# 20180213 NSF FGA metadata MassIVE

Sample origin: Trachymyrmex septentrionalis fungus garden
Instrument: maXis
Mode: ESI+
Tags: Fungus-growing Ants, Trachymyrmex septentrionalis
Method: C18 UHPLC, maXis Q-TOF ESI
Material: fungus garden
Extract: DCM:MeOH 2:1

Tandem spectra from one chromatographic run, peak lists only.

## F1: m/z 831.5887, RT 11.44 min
831.588: 100 / 226.958: 6 / 124.118: 5 / 587.559: 4 / 497.288: 3 / 829.151: 3 / 198.058: 3 / 221.152: 3 / 445.322: 3 / 391.277: 3 / 518.975: 3 / 267.215: 3 / 738.522: 3 / 197.081: 3 / 602.000: 3 / 828.147: 2 / 310.266: 2 / 624.979: 2 / 629.364: 2 / 810.339: 2 / 816.542: 2 / 319.042: 2

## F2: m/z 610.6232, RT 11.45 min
310.307: 100 / 282.275: 75 / 327.337: 40 / 299.316: 32 / 283.286: 22 / 309.327: 19 / 311.316: 15 / 310.343: 14 / 568.969: 13 / 336.987: 13 / 565.565: 13 / 566.557: 11 / 281.290: 10 / 501.975: 10 / 609.097: 9 / 565.603: 9 / 328.338: 8 / 256.266: 8 / 608.771: 7 / 173.163: 7 / 301.209: 7 / 607.260: 7

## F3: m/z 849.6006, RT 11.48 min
849.595: 100 / 817.570: 99 / 818.577: 68 / 819.584: 24 / 713.468: 18 / 217.009: 18 / 249.039: 14 / 641.522: 10 / 714.481: 9 / 255.141: 6 / 822.528: 5 / 411.193: 5 / 776.601: 5 / 847.598: 5 / 765.506: 5 / 255.053: 5 / 392.214: 5 / 506.283: 5 / 259.088: 4 / 197.137: 4 / 250.016: 4 / 272.094: 4

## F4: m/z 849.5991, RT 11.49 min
817.572: 100 / 849.598: 57 / 818.577: 53 / 819.578: 9 / 217.014: 8 / 249.042: 7 / 713.472: 6 / 714.468: 4 / 287.101: 4 / 445.261: 4 / 189.163: 3 / 546.343: 3 / 199.009: 3 / 818.473: 3 / 273.074: 3 / 810.472: 3 / 847.575: 3 / 575.296: 3 / 209.051: 3 / 233.105: 3 / 818.727: 3 / 566.316: 3

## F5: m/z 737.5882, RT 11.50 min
737.584: 100 / 691.477: 57 / 692.488: 27 / 587.540: 19 / 565.342: 16 / 579.350: 15 / 735.431: 13 / 453.221: 12 / 363.334: 11 / 693.479: 11 / 439.154: 11 / 409.183: 10 / 349.230: 9 / 231.168: 9 / 579.252: 9 / 481.344: 8 / 580.396: 8 / 509.375: 8 / 733.562: 8 / 654.946: 8 / 580.355: 8 / 587.347: 7

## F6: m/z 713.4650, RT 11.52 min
713.462: 100 / 644.530: 8 / 643.528: 7 / 313.203: 3 / 711.469: 2 / 645.548: 2 / 356.070: 2 / 642.584: 2 / 265.113: 2 / 348.000: 1 / 649.806: 1 / 669.360: 1 / 220.170: 1 / 644.583: 1 / 693.487: 1 / 427.105: 1 / 526.973: 1 / 629.402: 1 / 433.356: 1 / 500.947: 1 / 644.959: 1 / 271.179: 1

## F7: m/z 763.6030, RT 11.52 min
763.606: 100 / 761.603: 13 / 195.098: 7 / 219.059: 6 / 655.549: 5 / 118.974: 5 / 229.041: 5 / 309.168: 5 / 490.042: 5 / 208.135: 5 / 650.004: 5 / 761.649: 4 / 301.205: 4 / 693.536: 4 / 166.904: 4 / 561.388: 4 / 219.108: 4 / 426.347: 4 / 723.047: 4 / 493.067: 3 / 195.149: 3 / 479.087: 3

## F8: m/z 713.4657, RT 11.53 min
713.467: 100 / 643.527: 8 / 644.541: 3 / 711.455: 3 / 220.174: 2 / 643.634: 2 / 627.343: 1 / 247.119: 1 / 313.102: 1 / 134.990: 1 / 317.295: 1 / 223.978: 1 / 423.383: 1 / 374.089: 1 / 206.105: 1 / 245.092: 1 / 626.634: 1 / 342.235: 1 / 598.978: 1 / 711.583: 1 / 529.484: 1 / 676.511: 1

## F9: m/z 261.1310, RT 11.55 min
261.130: 100 / 179.103: 12 / 201.110: 6

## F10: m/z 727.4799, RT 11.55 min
727.477: 100 / 725.491: 49 / 725.831: 44 / 685.433: 27 / 686.423: 21 / 196.988: 13 / 647.987: 11 / 724.588: 11 / 256.997: 11 / 725.146: 10 / 189.170: 9 / 253.079: 9 / 563.386: 9 / 631.957: 9 / 725.403: 9 / 679.462: 9 / 327.117: 8 / 423.118: 8 / 186.993: 8 / 581.430: 8 / 656.356: 8 / 351.723: 8

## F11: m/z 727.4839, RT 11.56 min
727.474: 100 / 725.838: 62 / 725.497: 58 / 723.576: 32 / 685.458: 29 / 683.202: 21 / 685.411: 19 / 669.602: 18 / 725.194: 18 / 119.089: 16 / 537.463: 15 / 647.007: 14 / 238.123: 14 / 481.018: 14 / 725.674: 14 / 663.620: 13 / 575.982: 13 / 592.953: 13 / 642.391: 13 / 277.068: 13 / 466.985: 12 / 708.971: 12

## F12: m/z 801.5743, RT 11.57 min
801.570: 100 / 310.234: 19 / 243.058: 19 / 693.031: 18 / 756.609: 16 / 759.022: 15 / 471.268: 14 / 700.759: 14 / 461.375: 13 / 572.442: 13 / 633.073: 13 / 616.571: 13 / 241.018: 12 / 309.276: 12 / 717.486: 12 / 242.061: 12 / 353.166: 12 / 630.579: 12 / 739.638: 12 / 799.511: 11 / 531.082: 11 / 451.227: 11

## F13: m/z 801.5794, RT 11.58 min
801.572: 100 / 109.076: 9 / 798.542: 8 / 158.958: 8 / 596.986: 8 / 455.170: 8 / 243.065: 8 / 317.210: 8 / 800.043: 8 / 486.221: 8 / 745.182: 7 / 572.496: 7 / 735.483: 7 / 635.006: 7 / 205.006: 7 / 244.067: 7 / 759.006: 6 / 393.213: 6 / 129.986: 6 / 650.460: 6 / 630.935: 6 / 799.582: 5

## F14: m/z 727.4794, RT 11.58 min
727.477: 100 / 725.825: 67 / 725.471: 38 / 685.434: 24 / 350.026: 14 / 236.044: 13 / 424.063: 13 / 626.510: 12 / 725.742: 12 / 193.036: 12 / 686.416: 12 / 723.503: 12 / 385.354: 12 / 447.487: 12 / 390.242: 11 / 725.525: 11 / 667.587: 10 / 107.045: 10 / 445.280: 10 / 724.834: 10 / 525.349: 9 / 684.953: 8

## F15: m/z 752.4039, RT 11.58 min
713.466: 100 / 709.386: 77 / 711.378: 61 / 710.379: 53 / 712.381: 40 / 714.469: 35 / 713.393: 20 / 616.544: 14 / 617.570: 13 / 712.461: 11 / 705.515: 10 / 709.315: 9 / 691.475: 8 / 579.374: 8 / 711.471: 8 / 340.342: 7 / 693.385: 7 / 459.339: 7 / 715.473: 7 / 440.192: 6 / 726.474: 6 / 364.175: 6

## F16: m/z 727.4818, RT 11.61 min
727.484: 100 / 725.483: 26 / 686.450: 18 / 725.600: 17 / 685.444: 16 / 725.811: 14 / 372.201: 12 / 680.776: 11 / 167.090: 10 / 155.068: 10 / 319.182: 9 / 220.160: 9 / 423.137: 9 / 245.121: 8 / 385.228: 8 / 592.518: 8 / 175.155: 7 / 268.974: 7 / 683.946: 7 / 167.981: 7 / 319.135: 7 / 329.211: 7

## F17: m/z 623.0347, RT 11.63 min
623.026: 100 / 540.006: 71 / 477.980: 52 / 413.971: 38 / 475.995: 25 / 393.961: 24 / 245.936: 21 / 291.952: 20 / 558.015: 20 / 391.965: 19 / 331.946: 16 / 353.953: 16 / 541.026: 15 / 620.612: 15 / 269.943: 13 / 496.034: 13 / 457.971: 13 / 619.395: 13 / 213.079: 12 / 214.966: 12 / 411.993: 12 / 434.003: 12

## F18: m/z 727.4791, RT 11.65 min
727.477: 100 / 725.473: 24 / 725.827: 15 / 686.448: 9 / 226.948: 7 / 725.400: 6 / 132.989: 5 / 236.103: 4 / 685.427: 4 / 372.205: 4 / 689.711: 4 / 660.942: 4 / 268.055: 3 / 725.655: 3 / 475.293: 3 / 158.962: 3 / 251.110: 3 / 401.396: 3 / 245.080: 3 / 250.103: 3 / 387.235: 3 / 325.075: 3

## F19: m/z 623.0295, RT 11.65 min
623.034: 100 / 540.000: 47 / 558.027: 31 / 415.975: 23 / 621.444: 20 / 621.411: 17 / 455.989: 15 / 477.996: 15 / 476.002: 14 / 208.972: 13 / 540.171: 13 / 292.928: 13 / 393.981: 13 / 540.078: 12 / 268.999: 11 / 247.003: 10 / 230.020: 10 / 249.995: 10 / 395.958: 10 / 287.939: 10 / 541.009: 9 / 620.367: 9

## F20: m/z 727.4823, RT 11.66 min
727.483: 100 / 725.490: 12 / 685.428: 10 / 250.107: 8 / 725.839: 6 / 226.957: 6 / 228.051: 6 / 642.380: 4 / 111.118: 4 / 318.167: 3 / 134.108: 3 / 522.991: 3 / 386.220: 3 / 456.333: 3 / 704.972: 3 / 657.341: 3 / 345.177: 3 / 200.954: 3 / 639.015: 3 / 724.843: 3 / 670.636: 3 / 725.604: 3

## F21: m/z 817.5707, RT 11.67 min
817.571: 100 / 226.959: 24 / 737.516: 22 / 202.096: 17 / 814.749: 15 / 125.070: 15 / 197.089: 14 / 737.479: 14 / 455.013: 13 / 513.001: 13 / 748.628: 13 / 361.112: 13 / 357.278: 12 / 717.784: 12 / 815.671: 12 / 395.000: 11 / 709.376: 11 / 597.047: 11 / 690.984: 11 / 422.238: 11 / 219.012: 10 / 306.898: 10

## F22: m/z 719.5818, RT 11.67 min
719.579: 100 / 123.118: 12 / 180.113: 12 / 325.214: 12 / 120.968: 11 / 135.115: 10 / 717.628: 9 / 327.110: 9 / 226.960: 9 / 580.349: 9 / 587.548: 8 / 614.467: 8 / 670.634: 8 / 678.974: 8 / 425.045: 8 / 717.442: 8 / 648.415: 7 / 621.392: 7 / 463.204: 7 / 576.025: 6 / 620.481: 6 / 189.976: 6

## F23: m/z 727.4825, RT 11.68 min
727.484: 100 / 725.482: 13 / 725.823: 4 / 685.426: 4 / 255.099: 3 / 160.909: 3 / 250.113: 3 / 642.577: 2 / 674.375: 2 / 525.001: 2 / 222.977: 2 / 311.258: 2 / 356.995: 2 / 575.499: 2 / 423.130: 2 / 469.046: 2 / 663.460: 2 / 378.930: 2 / 663.577: 2 / 686.443: 2 / 638.506: 1 / 319.045: 1

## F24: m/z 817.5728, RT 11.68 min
817.573: 100 / 737.514: 17 / 738.512: 8 / 191.041: 6 / 713.556: 6 / 751.530: 5 / 739.508: 5 / 267.818: 5 / 644.536: 5 / 814.708: 5 / 768.584: 5 / 815.039: 5 / 293.172: 4 / 738.479: 4 / 301.001: 4 / 750.388: 4 / 331.161: 4 / 676.255: 4 / 771.590: 4 / 441.018: 4 / 763.904: 4 / 451.066: 4

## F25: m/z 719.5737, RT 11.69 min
719.563: 100 / 705.496: 16 / 267.092: 12 / 706.505: 10 / 535.085: 10 / 717.444: 10 / 556.108: 10 / 673.485: 8 / 312.888: 8 / 200.067: 8 / 685.483: 7 / 286.260: 7 / 437.213: 7 / 272.981: 6 / 287.198: 6 / 284.262: 6 / 586.008: 6 / 598.513: 6 / 197.972: 6 / 577.349: 6 / 478.326: 5 / 581.029: 5

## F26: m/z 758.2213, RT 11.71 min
281.052: 100 / 299.062: 96 / 415.040: 51 / 429.096: 39 / 300.062: 38 / 355.073: 35 / 149.046: 33 / 714.468: 32 / 225.049: 31 / 359.030: 30 / 503.115: 29 / 713.475: 29 / 167.061: 29 / 239.094: 29 / 221.087: 25 / 357.066: 25 / 505.100: 24 / 341.022: 21 / 283.045: 19 / 416.048: 18 / 360.026: 17 / 504.110: 16

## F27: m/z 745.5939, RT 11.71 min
745.592: 100 / 194.998: 15 / 537.383: 11 / 157.003: 9 / 641.945: 8 / 327.083: 8 / 369.009: 8 / 375.278: 8 / 705.519: 8 / 539.401: 8 / 565.375: 8 / 667.201: 8 / 677.628: 8 / 254.282: 7 / 577.340: 7 / 613.266: 7 / 578.376: 7 / 675.570: 7 / 741.684: 7 / 511.978: 6 / 190.187: 6 / 672.544: 6

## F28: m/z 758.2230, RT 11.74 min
299.062: 100 / 281.055: 85 / 355.072: 79 / 239.093: 73 / 341.018: 70 / 359.026: 60 / 225.044: 55 / 167.057: 46 / 221.082: 45 / 429.089: 44 / 415.045: 43 / 300.064: 39 / 356.067: 35 / 149.045: 35 / 503.113: 28 / 342.014: 27 / 713.467: 25 / 301.060: 22 / 344.973: 20 / 207.031: 18 / 361.028: 18 / 240.094: 18

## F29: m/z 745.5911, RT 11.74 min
745.596: 100 / 195.008: 7 / 678.596: 6 / 184.074: 5 / 201.030: 5 / 491.080: 5 / 331.183: 4 / 233.174: 4 / 230.094: 4 / 744.054: 4 / 703.482: 4 / 615.504: 4 / 579.369: 4 / 613.255: 4 / 600.982: 3 / 704.485: 3 / 438.282: 3 / 679.573: 3 / 515.015: 3 / 588.252: 3 / 115.964: 3 / 663.982: 3

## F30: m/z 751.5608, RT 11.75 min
705.494: 100 / 713.474: 53 / 453.221: 44 / 706.494: 39 / 709.366: 23 / 705.572: 22 / 164.040: 21 / 707.502: 21 / 709.396: 20 / 579.359: 18 / 711.380: 16 / 454.223: 16 / 749.250: 16 / 739.191: 15 / 714.453: 15 / 327.082: 15 / 749.571: 15 / 748.769: 14 / 580.348: 13 / 377.195: 13 / 328.086: 12 / 439.197: 12

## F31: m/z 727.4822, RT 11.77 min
727.478: 100 / 725.466: 4 / 642.383: 2 / 725.410: 2 / 197.069: 1 / 197.090: 1 / 723.674: 1 / 249.943: 1 / 682.518: 1 / 658.497: 1 / 428.278: 1 / 324.945: 1 / 331.177: 1 / 213.026: 1 / 203.170: 1 / 695.498: 1 / 236.091: 1 / 686.427: 1 / 725.848: 1 / 248.090: 1 / 580.388: 1 / 244.085: 1

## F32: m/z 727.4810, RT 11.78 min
727.477: 100 / 458.809: 2 / 685.423: 2 / 725.519: 2 / 250.106: 2 / 725.461: 2 / 725.826: 1 / 312.152: 1 / 196.052: 1 / 140.071: 1 / 268.960: 1 / 158.951: 1 / 276.130: 1 / 198.081: 1 / 646.498: 1 / 221.049: 1 / 222.073: 1 / 243.118: 1 / 253.210: 1 / 235.101: 1 / 410.270: 1 / 662.531: 1

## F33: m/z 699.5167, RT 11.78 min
631.523: 100 / 632.516: 32 / 697.626: 26 / 558.390: 17 / 423.107: 16 / 653.031: 14 / 301.210: 13 / 697.675: 12 / 175.032: 12 / 125.095: 12 / 446.969: 12 / 215.969: 12 / 369.190: 12 / 495.009: 12 / 270.224: 11 / 578.528: 11 / 478.015: 11 / 558.447: 11 / 580.462: 11 / 697.337: 11 / 696.626: 10 / 538.999: 10

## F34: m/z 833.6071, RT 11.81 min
833.597: 100 / 831.593: 27 / 272.103: 3 / 257.084: 1 / 727.480: 1 / 559.318: 1 / 206.059: 1 / 128.071: 1 / 606.979: 1 / 244.181: 1 / 828.933: 1 / 121.105: 1 / 830.538: 1 / 681.480: 1 / 218.066: 1 / 258.080: 1 / 125.089: 1 / 459.249: 1 / 728.479: 1 / 830.718: 1 / 325.157: 1 / 802.551: 1

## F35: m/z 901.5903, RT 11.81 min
833.600: 100 / 834.605: 57 / 832.599: 23 / 226.959: 17 / 835.633: 16 / 762.996: 16 / 381.219: 16 / 897.817: 16 / 831.576: 16 / 231.054: 15 / 232.067: 13 / 626.517: 13 / 831.626: 13 / 367.038: 12 / 415.388: 11 / 745.973: 11 / 819.577: 10 / 775.223: 10 / 820.585: 10 / 833.499: 10 / 627.537: 9 / 392.107: 9

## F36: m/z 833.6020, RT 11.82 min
833.602: 100 / 831.597: 17 / 802.660: 2 / 802.594: 2 / 830.497: 2 / 231.065: 2 / 177.160: 2 / 108.047: 2 / 231.219: 2 / 589.471: 2 / 587.993: 2 / 218.056: 1 / 432.308: 1 / 543.342: 1 / 245.174: 1 / 454.968: 1 / 191.066: 1 / 272.101: 1 / 313.246: 1 / 391.210: 1 / 819.640: 1 / 569.046: 1

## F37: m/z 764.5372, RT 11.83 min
727.490: 100 / 705.495: 38 / 725.453: 24 / 579.361: 21 / 762.596: 19 / 706.510: 16 / 327.079: 15 / 697.978: 13 / 454.216: 12 / 706.420: 12 / 728.496: 11 / 748.541: 11 / 183.091: 11 / 707.535: 11 / 703.463: 11 / 744.849: 10 / 725.338: 10 / 633.205: 10 / 168.995: 9 / 745.507: 9 / 328.069: 9 / 699.471: 8

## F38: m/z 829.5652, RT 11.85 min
124.089: 100 / 121.106: 69 / 210.079: 68 / 801.565: 62 / 491.289: 60 / 219.052: 44 / 265.151: 42 / 802.622: 38 / 358.162: 38 / 829.575: 38 / 215.964: 36 / 266.099: 36 / 378.226: 36 / 827.636: 36 / 140.086: 36 / 258.092: 36 / 770.535: 35 / 194.024: 34 / 340.141: 32 / 226.010: 31 / 272.107: 31 / 826.630: 30

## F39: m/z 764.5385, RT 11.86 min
727.468: 100 / 705.509: 47 / 579.358: 34 / 725.462: 20 / 453.231: 18 / 327.085: 17 / 325.076: 14 / 562.344: 14 / 503.324: 12 / 279.082: 11 / 706.522: 11 / 347.173: 10 / 708.510: 10 / 733.590: 10 / 429.299: 10 / 529.027: 10 / 707.520: 9 / 579.211: 9 / 304.973: 9 / 730.479: 8 / 611.476: 8 / 305.086: 8

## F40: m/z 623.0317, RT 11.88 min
623.029: 100 / 540.007: 60 / 477.987: 39 / 413.970: 21 / 351.955: 17 / 541.008: 17 / 475.999: 14 / 370.210: 12 / 164.950: 12 / 125.984: 11 / 391.933: 11 / 579.222: 10 / 393.947: 10 / 393.977: 10 / 167.050: 10 / 214.997: 10 / 558.028: 9 / 415.979: 9 / 195.923: 9 / 103.012: 8 / 226.970: 8 / 621.391: 8

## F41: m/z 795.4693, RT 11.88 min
727.483: 100 / 728.491: 65 / 754.035: 15 / 663.220: 15 / 178.063: 15 / 474.151: 14 / 535.257: 14 / 729.499: 13 / 305.103: 13 / 149.136: 13 / 320.159: 13 / 474.326: 12 / 728.570: 11 / 198.974: 11 / 705.482: 10 / 734.989: 10 / 535.288: 10 / 261.132: 10 / 252.968: 10 / 473.316: 10 / 661.440: 10 / 791.495: 10

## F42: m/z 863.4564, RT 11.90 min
727.487: 100 / 728.486: 59 / 729.489: 28 / 346.946: 13 / 205.194: 13 / 355.149: 11 / 470.933: 10 / 729.134: 10 / 860.570: 10 / 765.526: 9 / 831.572: 9 / 173.151: 9 / 861.697: 9 / 719.990: 8 / 806.578: 8 / 834.805: 8 / 529.497: 7 / 339.139: 7 / 217.097: 7 / 556.280: 7 / 437.185: 6 / 705.037: 6

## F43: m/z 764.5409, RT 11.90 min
727.483: 100 / 705.505: 39 / 706.509: 25 / 579.358: 22 / 453.209: 13 / 725.490: 11 / 327.082: 8 / 115.110: 6 / 719.463: 6 / 696.550: 5 / 707.511: 5 / 124.931: 4 / 719.402: 4 / 262.038: 4 / 494.261: 4 / 661.548: 4 / 467.244: 4 / 727.608: 4 / 289.040: 4 / 257.015: 4 / 184.969: 4 / 525.387: 4

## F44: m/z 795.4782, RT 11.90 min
727.487: 100 / 728.490: 38 / 793.472: 16 / 279.082: 14 / 793.579: 12 / 591.542: 11 / 275.165: 10 / 728.367: 10 / 729.482: 9 / 411.162: 9 / 752.057: 9 / 349.197: 9 / 195.078: 8 / 444.264: 8 / 620.384: 8 / 429.041: 8 / 305.092: 7 / 377.082: 7 / 675.319: 7 / 254.116: 7 / 762.430: 7 / 237.100: 6

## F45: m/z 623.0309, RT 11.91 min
623.029: 100 / 540.008: 76 / 477.993: 49 / 455.992: 38 / 558.036: 23 / 331.955: 22 / 349.963: 19 / 170.985: 19 / 478.985: 19 / 393.973: 18 / 479.023: 18 / 457.997: 16 / 140.026: 16 / 455.930: 15 / 373.963: 15 / 438.970: 15 / 268.984: 14 / 621.530: 13 / 227.932: 13 / 353.949: 13 / 415.966: 13 / 311.035: 12

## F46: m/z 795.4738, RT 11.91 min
727.486: 100 / 728.483: 33 / 793.479: 14 / 729.503: 12 / 123.119: 12 / 353.325: 12 / 793.574: 12 / 607.478: 11 / 359.112: 11 / 229.068: 10 / 197.081: 10 / 734.453: 9 / 382.136: 8 / 477.433: 8 / 409.327: 8 / 519.273: 8 / 521.283: 7 / 633.395: 7 / 426.268: 7 / 585.554: 7 / 792.025: 7 / 193.965: 7

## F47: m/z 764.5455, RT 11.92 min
727.487: 100 / 705.501: 46 / 579.351: 28 / 706.508: 22 / 728.488: 20 / 707.515: 16 / 580.353: 11 / 577.386: 9 / 215.033: 8 / 727.418: 7 / 454.235: 7 / 187.144: 7 / 369.245: 7 / 727.352: 7 / 383.135: 6 / 447.057: 6 / 582.375: 6 / 327.081: 6 / 725.216: 6 / 745.207: 6 / 198.972: 6 / 725.461: 6

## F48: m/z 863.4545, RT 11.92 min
727.480: 100 / 728.498: 27 / 729.480: 14 / 682.615: 6 / 860.637: 6 / 728.611: 6 / 727.401: 6 / 149.132: 5 / 568.584: 5 / 227.141: 5 / 543.236: 5 / 727.275: 5 / 823.019: 5 / 561.320: 5 / 661.999: 4 / 728.364: 4 / 635.169: 4 / 766.497: 4 / 273.073: 4 / 614.409: 4 / 711.090: 4 / 793.561: 4

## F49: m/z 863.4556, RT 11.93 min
727.480: 100 / 728.487: 54 / 729.502: 12 / 727.401: 10 / 209.133: 7 / 732.575: 6 / 226.874: 6 / 286.081: 6 / 861.249: 6 / 229.070: 6 / 451.242: 5 / 728.597: 5 / 201.021: 5 / 527.310: 5 / 215.043: 5 / 690.523: 5 / 300.102: 4 / 742.429: 4 / 781.992: 4 / 833.620: 4 / 823.701: 4 / 832.590: 4

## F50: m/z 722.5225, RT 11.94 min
579.352: 100 / 705.491: 90 / 327.073: 41 / 354.978: 30 / 706.477: 27 / 224.089: 26 / 580.344: 22 / 269.163: 22 / 281.159: 22 / 720.447: 21 / 706.525: 21 / 453.223: 20 / 662.451: 20 / 176.069: 19 / 371.070: 18 / 705.545: 18 / 265.245: 18 / 427.113: 18 / 719.436: 17 / 719.473: 17 / 455.192: 17 / 654.031: 17

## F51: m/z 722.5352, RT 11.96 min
705.500: 100 / 453.226: 49 / 580.372: 27 / 579.373: 25 / 600.513: 18 / 706.554: 16 / 362.335: 15 / 327.061: 15 / 706.417: 15 / 408.960: 14 / 382.079: 13 / 579.462: 13 / 276.130: 12 / 676.664: 12 / 612.895: 12 / 588.522: 11 / 580.426: 11 / 328.128: 10 / 641.401: 10 / 282.958: 10 / 585.529: 10 / 719.437: 10

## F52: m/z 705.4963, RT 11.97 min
705.492: 100 / 579.365: 93 / 453.225: 85 / 580.353: 51 / 327.079: 28 / 392.173: 25 / 544.982: 16 / 565.354: 15 / 454.226: 15 / 328.098: 15 / 473.977: 14 / 560.486: 14 / 377.175: 14 / 251.057: 14 / 690.481: 13 / 299.004: 13 / 622.955: 12 / 282.003: 12 / 230.986: 11 / 607.389: 11 / 213.059: 11 / 256.980: 10

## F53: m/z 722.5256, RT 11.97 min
705.505: 100 / 579.367: 65 / 327.087: 63 / 706.488: 50 / 706.515: 48 / 258.169: 40 / 453.217: 40 / 511.237: 33 / 708.549: 31 / 581.401: 30 / 720.479: 26 / 580.369: 25 / 580.422: 24 / 197.083: 24 / 603.489: 24 / 603.546: 23 / 154.122: 21 / 299.152: 21 / 222.007: 20 / 454.228: 19 / 365.023: 19 / 552.550: 19

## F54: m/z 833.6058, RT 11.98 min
833.603: 100 / 831.578: 7 / 728.479: 4 / 727.471: 4 / 802.575: 4 / 243.059: 3 / 256.080: 3 / 270.089: 3 / 197.085: 3 / 275.105: 3 / 705.481: 3 / 363.195: 3 / 343.081: 3 / 129.102: 3 / 760.580: 3 / 461.216: 3 / 453.188: 3 / 410.215: 2 / 492.277: 2 / 231.067: 2 / 409.162: 2 / 163.136: 2

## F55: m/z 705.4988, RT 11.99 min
579.360: 100 / 327.078: 83 / 453.219: 61 / 454.218: 31 / 580.369: 21 / 176.067: 15 / 565.331: 14 / 148.118: 14 / 690.474: 13 / 301.112: 13 / 328.049: 12 / 368.991: 12 / 467.234: 11 / 179.014: 11 / 107.081: 11 / 579.270: 10 / 215.050: 10 / 328.077: 10 / 638.010: 10 / 375.295: 9 / 657.358: 9 / 701.394: 9

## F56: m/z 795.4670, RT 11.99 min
727.486: 100 / 728.494: 34 / 121.104: 13 / 109.124: 12 / 619.395: 10 / 236.115: 9 / 742.966: 9 / 151.151: 9 / 764.436: 9 / 728.433: 8 / 732.453: 8 / 735.977: 8 / 793.319: 8 / 239.187: 8 / 490.327: 8 / 793.512: 8 / 109.102: 7 / 357.227: 7 / 447.375: 7 / 735.459: 7 / 141.068: 7 / 727.630: 7

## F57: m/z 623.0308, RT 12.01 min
623.028: 100 / 540.005: 79 / 558.011: 45 / 393.974: 17 / 455.971: 16 / 373.958: 15 / 267.942: 12 / 351.960: 11 / 353.955: 11 / 133.983: 11 / 291.976: 11 / 349.983: 10 / 243.945: 9 / 229.953: 9 / 352.933: 9 / 395.981: 9 / 269.937: 9 / 519.977: 9 / 225.991: 9 / 458.984: 9 / 311.942: 9 / 267.971: 8

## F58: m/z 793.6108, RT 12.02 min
727.502: 100 / 728.481: 28 / 728.520: 28 / 235.095: 18 / 727.423: 17 / 348.209: 17 / 385.259: 15 / 347.212: 13 / 287.169: 12 / 95.091: 11 / 220.040: 11 / 727.378: 11 / 217.093: 11 / 533.364: 10 / 109.100: 10 / 147.104: 10 / 195.100: 10 / 163.153: 10 / 200.094: 10 / 203.178: 10 / 343.199: 10 / 161.134: 9

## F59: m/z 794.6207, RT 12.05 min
727.484: 100 / 728.486: 47 / 197.083: 27 / 149.135: 18 / 235.097: 18 / 231.216: 15 / 261.142: 13 / 633.411: 11 / 762.412: 11 / 381.155: 10 / 157.107: 10 / 186.140: 9 / 267.127: 9 / 463.562: 8 / 237.121: 8 / 211.062: 8 / 609.526: 8 / 327.078: 8 / 191.196: 8 / 537.296: 8 / 203.182: 8 / 729.496: 7

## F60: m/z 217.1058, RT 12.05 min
217.106: 100 / 175.127: 25 / 160.098: 20 / 108.058: 19 / 199.107: 13 / 149.081: 8 / 156.056: 8 / 215.207: 6
